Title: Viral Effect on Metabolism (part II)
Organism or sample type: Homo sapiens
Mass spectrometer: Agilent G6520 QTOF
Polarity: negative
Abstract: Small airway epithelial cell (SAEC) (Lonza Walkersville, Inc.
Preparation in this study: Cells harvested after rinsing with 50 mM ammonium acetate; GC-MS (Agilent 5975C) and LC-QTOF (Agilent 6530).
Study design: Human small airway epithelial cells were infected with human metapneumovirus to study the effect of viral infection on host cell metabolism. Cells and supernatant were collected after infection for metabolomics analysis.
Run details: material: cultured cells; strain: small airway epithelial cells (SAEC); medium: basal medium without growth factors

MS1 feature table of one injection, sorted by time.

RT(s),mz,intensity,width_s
646,218.986,1.4e3,44
646,538.041,1.1e3,9
646,238.956,1.1e3,17
647,255.026,2.0e3,53
647,177.985,1.4e3,34
647,612.794,1.3e3,22
647,456.836,1.3e3,13
647,529.279,1.2e3,9
648,164.978,2.7e3,49
648,368.975,2.3e3,45
648,352.858,2.2e3,13
648,376.906,1.6e3,39
648,246.899,1.6e3,12
649,210.039,3.7e3,50
649,227.201,2.5e3,162
649,339.042,1.8e3,13
649,295.973,1.6e3,20
649,277.018,1.4e3,10
649,467.150,1.3e3,54
649,392.935,1.3e3,13
649,564.324,1.2e3,10
649,544.967,1.2e3,9
650,568.954,2.0e3,26
650,365.256,1.2e3,10
650,639.086,1.1e3,13
650,544.976,1.1e3,25
651,255.981,3.4e3,21
651,310.932,2.7e3,43
651,253.073,2.2e3,16
651,533.124,1.6e3,17
651,582.359,1.4e3,16
651,480.969,1.3e3,50
651,573.115,1.1e3,16
652,580.349,2.6e3,23
652,354.123,1.2e3,15
652,394.975,1.1e3,20
653,99.006,2.3e3,85
653,427.161,2.1e3,19
653,361.945,1.7e3,19
653,242.948,1.4e3,25
653,432.263,1.2e3,27
654,405.180,2.1e3,17
654,258.986,1.9e3,35
654,249.080,1.5e3,7
654,222.932,1.4e3,21
654,606.359,1.3e3,15
654,506.830,1.3e3,31
654,755.447,1.3e3,24
654,391.107,1.2e3,20
654,754.437,1.2e3,19
654,495.280,1.1e3,17
655,462.990,3.7e3,25
655,397.019,3.6e3,27
655,373.053,2.0e3,11
655,190.010,1.8e3,25
655,345.075,1.5e3,12
655,451.170,1.4e3,6
655,608.947,1.3e3,15
655,354.856,1.2e3,41
656,289.073,3.5e3,113
656,280.980,2.6e3,134
656,502.983,2.4e3,25
656,273.043,1.8e3,16
656,415.064,1.7e3,29
656,349.094,1.5e3,31
656,518.182,1.4e3,17
656,609.353,1.4e3,22
656,276.940,1.2e3,8
656,728.422,1.1e3,13
656,494.969,1.1e3,6
656,518.956,1.1e3,17
656,391.237,1.1e3,16
657,333.065,3.2e3,30
657,203.056,3.2e3,21
657,563.321,2.4e3,29
657,98.952,2.3e3,67
657,269.041,2.0e3,46
657,419.153,1.5e3,4
657,439.029,1.4e3,25
657,459.144,1.4e3,14
657,296.121,1.3e3,16
657,511.309,1.2e3,7
657,343.128,1.1e3,39
658,163.049,2.0e3,20
658,367.115,1.6e3,27
658,353.175,1.6e3,8
658,392.936,1.3e3,8
658,360.994,1.2e3,20
658,423.100,1.1e3,9
658,608.370,1.1e3,31
659,330.984,1.6e3,14
659,222.929,1.5e3,18
659,434.288,1.3e3,21
659,412.991,1.2e3,14
659,663.359,1.2e3,4
659,261.127,1.1e3,8
660,263.069,3.4e3,25
660,130.993,2.0e3,165
660,380.987,1.2e3,16
660,309.026,1.2e3,15
660,297.039,1.1e3,5
661,309.102,2.6e3,33
661,246.898,1.8e3,30
661,440.860,1.7e3,32
661,243.071,1.3e3,14
661,358.166,1.2e3,27
661,162.961,1.2e3,42
661,691.365,1.2e3,37
662,450.980,1.1e3,8
663,211.064,1.4e3,30
663,261.063,1.3e3,13
663,165.017,1.2e3,45
663,456.833,1.1e3,12
664,414.990,1.2e3,14
664,456.839,1.2e3,10
665,205.054,2.2e3,81
665,339.039,2.0e3,47
665,461.289,1.5e3,22
665,334.136,1.5e3,28
665,444.971,1.2e3,115
665,527.141,1.2e3,19
666,143.107,2.1e3,182
666,192.068,1.6e3,58
666,360.991,1.6e3,23
666,297.044,1.1e3,29
666,529.280,1.1e3,19
667,156.954,2.8e3,61
667,291.094,2.1e3,14
667,352.860,1.9e3,51
667,430.973,1.5e3,83
667,473.277,1.4e3,17
667,276.942,1.3e3,71
667,242.949,1.2e3,10
667,476.323,1.1e3,29
668,134.973,1.8e3,86
668,339.044,1.7e3,15
668,591.326,1.1e3,19
668,194.056,1.1e3,20
669,329.061,1.2e3,12
671,345.001,2.5e3,9
672,180.952,1.9e3,106
672,330.980,1.8e3,74
672,418.253,1.1e3,33
673,146.046,3.0e3,37
673,350.867,2.4e3,57
673,143.020,1.3e3,90
673,517.274,1.2e3,13
674,416.840,1.6e3,56
677,462.988,1.8e3,9
677,456.833,1.1e3,14
678,291.098,2.0e3,29
678,178.983,1.1e3,49
678,176.929,1.1e3,84
679,489.286,1.9e3,28
679,132.996,1.4e3,32
679,478.963,1.3e3,21
679,529.284,1.3e3,22
679,391.244,1.2e3,31
680,305.029,3.2e3,35
680,244.905,2.6e3,68
680,214.938,1.6e3,8
680,273.034,1.1e3,11
681,253.074,2.4e3,121
681,345.079,1.7e3,10
681,275.053,1.7e3,8
681,412.993,1.4e3,38
681,448.266,1.4e3,12
682,194.941,2.5e3,124
682,258.985,1.9e3,38
682,325.033,1.5e3,8
682,472.254,1.4e3,39
682,222.930,1.3e3,18
682,217.085,1.2e3,14
682,384.951,1.1e3,38
683,310.877,3.6e3,61
684,271.084,2.6e3,187
684,135.971,1.1e3,93
685,254.959,2.4e3,42
685,192.033,1.4e3,33
685,388.134,1.2e3,44
685,138.020,1.1e3,50
686,511.316,1.9e3,29
686,388.130,1.1e3,8
687,372.999,1.8e3,39
687,448.260,1.3e3,17
687,326.903,1.1e3,14
688,285.047,3.5e3,71
688,472.250,1.6e3,5
688,267.035,1.5e3,48
688,199.170,1.4e3,107
688,262.072,1.2e3,9
689,380.978,1.2e3,34
690,192.062,1.8e3,11
690,357.023,1.6e3,7
690,261.058,1.5e3,39
690,201.064,1.2e3,10
690,662.368,1.1e3,96
691,663.361,1.9e3,37
691,302.946,1.7e3,21
691,275.103,1.5e3,73
691,174.957,1.3e3,14
691,217.003,1.3e3,24
691,341.032,1.1e3,10
692,275.049,1.4e3,9
692,248.046,1.2e3,16
692,265.146,1.1e3,57
693,488.275,1.4e3,14
693,597.403,1.3e3,17
693,360.987,1.3e3,29
694,368.915,1.4e3,47
694,391.242,1.2e3,16
694,349.037,1.1e3,22
695,344.965,2.1e3,6
695,394.974,1.5e3,117
695,517.283,1.4e3,39
695,1062.020,1.3e3,178
696,494.967,1.3e3,68
697,473.282,1.7e3,37
697,177.984,1.2e3,54
697,432.818,1.1e3,4
698,307.028,1.9e3,57
698,323.200,1.3e3,59
698,262.874,1.1e3,46
699,273.025,1.7e3,14
699,358.169,1.3e3,30
700,494.298,1.8e3,98
701,475.296,1.3e3,9
701,755.456,1.1e3,97
702,463.288,1.7e3,23
702,320.995,1.2e3,19
702,279.040,1.1e3,39
703,286.914,1.9e3,34
703,529.291,1.4e3,18
703,366.843,1.3e3,48
704,243.075,2.6e3,51
704,326.851,2.4e3,56
704,238.902,1.7e3,62
704,261.127,1.6e3,46
704,531.283,1.4e3,42
704,174.954,1.3e3,24
704,165.021,1.3e3,19
704,382.818,1.1e3,15
704,468.275,1.1e3,15
705,305.033,2.0e3,14
705,337.232,1.8e3,117
705,286.914,1.7e3,31
705,253.216,1.6e3,42
705,984.006,1.6e3,10
705,211.064,1.6e3,43
705,275.052,1.4e3,36
705,1041.040,1.1e3,87
706,281.248,1.5e3,117
706,262.075,1.4e3,38
706,263.104,1.2e3,9
707,157.123,3.3e3,396
707,192.067,2.0e3,22
707,583.352,1.2e3,35
708,196.988,1.5e3,36
708,418.252,1.3e3,27
708,432.813,1.1e3,16
709,260.880,2.2e3,59
709,302.888,1.5e3,53
709,286.097,1.2e3,15
710,220.941,2.7e3,51
710,204.964,2.1e3,29
710,304.170,1.7e3,63
710,472.254,1.7e3,21
710,360.931,1.6e3,55
710,201.062,1.4e3,28
710,292.915,1.3e3,28
710,235.110,1.2e3,87
710,474.262,1.1e3,17
710,222.887,1.1e3,38
711,270.933,2.0e3,17
711,294.895,1.5e3,14
711,158.992,1.2e3,9
711,334.897,1.1e3,15
712,278.928,2.5e3,48
712,291.098,1.8e3,17
712,318.919,1.5e3,51
712,637.349,1.2e3,48
713,202.054,2.6e3,79
713,365.236,1.5e3,7
713,302.944,1.3e3,14
713,446.256,1.1e3,18
714,365.227,2.0e3,15
714,275.106,1.4e3,15
714,206.912,1.1e3,39
714,60.018,1.1e3,53
715,342.824,1.9e3,37
715,254.877,1.5e3,12
715,351.096,1.2e3,17
715,462.271,1.1e3,9
716,214.939,3.2e3,77
716,254.958,2.3e3,59
716,352.860,1.3e3,43
716,531.280,1.2e3,7
716,265.148,1.1e3,25
716,460.309,1.1e3,5
717,305.038,1.6e3,19
718,236.916,1.8e3,27
718,358.163,1.2e3,11
719,517.281,1.5e3,12
719,583.353,1.3e3,10
719,294.891,1.1e3,21
720,165.021,1.3e3,21
720,312.916,1.2e3,23
721,114.980,1.4e3,71
721,382.818,1.3e3,36
722,254.881,1.9e3,17
722,352.865,1.2e3,9
723,209.069,2.7e3,183
723,503.281,1.6e3,10
723,983.998,1.2e3,26
724,447.271,2.4e3,75
724,174.957,1.2e3,13
724,201.059,1.1e3,13
724,376.907,1.1e3,8
725,512.315,1.4e3,21
725,253.218,1.4e3,27
725,320.996,1.1e3,18
726,531.285,1.9e3,33
726,476.323,1.6e3,17
726,502.251,1.5e3,13
726,516.287,1.2e3,45
726,565.318,1.1e3,14
727,352.933,1.1e3,9
727,255.022,1.1e3,26
728,305.042,1.7e3,17
728,471.263,1.2e3,25
728,462.276,1.2e3,30
729,94.981,2.9e3,97
729,192.069,2.0e3,58
729,490.279,1.3e3,10
729,173.104,1.3e3,29
729,344.968,1.2e3,10
730,192.957,3.6e3,70
730,291.098,1.5e3,7
730,380.976,1.2e3,70
730,345.091,1.2e3,10
730,497.276,1.1e3,5
731,210.914,2.8e3,60
731,196.988,1.4e3,12
731,151.028,1.3e3,6
732,275.107,1.3e3,13
732,351.094,1.2e3,31
733,141.125,1.1e3,33
734,232.915,1.6e3,44
734,276.854,1.6e3,46
734,132.995,1.3e3,50
735,502.257,1.4e3,30
735,344.972,1.4e3,17
735,583.345,1.3e3,30
735,445.263,1.2e3,32
735,112.986,1.2e3,104
735,158.992,1.1e3,6
736,273.020,2.7e3,49
736,365.232,1.7e3,6
736,317.096,1.2e3,49
737,180.997,2.0e3,29
737,286.103,1.5e3,38
737,261.127,1.3e3,74
737,352.936,1.1e3,26
738,983.993,1.1e3,14
739,263.041,1.5e3,8
739,530.301,1.2e3,12
740,263.103,1.2e3,13
740,516.283,1.2e3,13
741,445.257,1.2e3,24
741,665.340,1.1e3,38
742,136.937,2.5e3,109
742,365.224,1.8e3,10
742,468.276,1.3e3,29
742,399.146,1.2e3,13
743,230.913,1.8e3,68
743,254.881,1.5e3,6
744,463.287,2.2e3,29
744,474.261,1.6e3,10
744,391.250,1.5e3,17
744,446.246,1.3e3,23
744,275.103,1.1e3,15
745,503.281,2.3e3,9
745,151.027,2.1e3,19
745,305.042,1.8e3,30
745,583.351,1.4e3,14
746,248.046,1.6e3,59
746,330.981,1.5e3,88
747,165.035,1.9e3,14
747,308.100,1.9e3,13
747,263.046,1.6e3,9
748,505.263,1.5e3,8
748,512.317,1.3e3,10
748,263.104,1.3e3,44
748,360.934,1.1e3,14
749,174.955,1.5e3,31
749,592.329,1.2e3,75
750,468.269,1.2e3,23
752,490.283,1.6e3,46
752,388.134,1.5e3,76
752,194.056,1.1e3,96
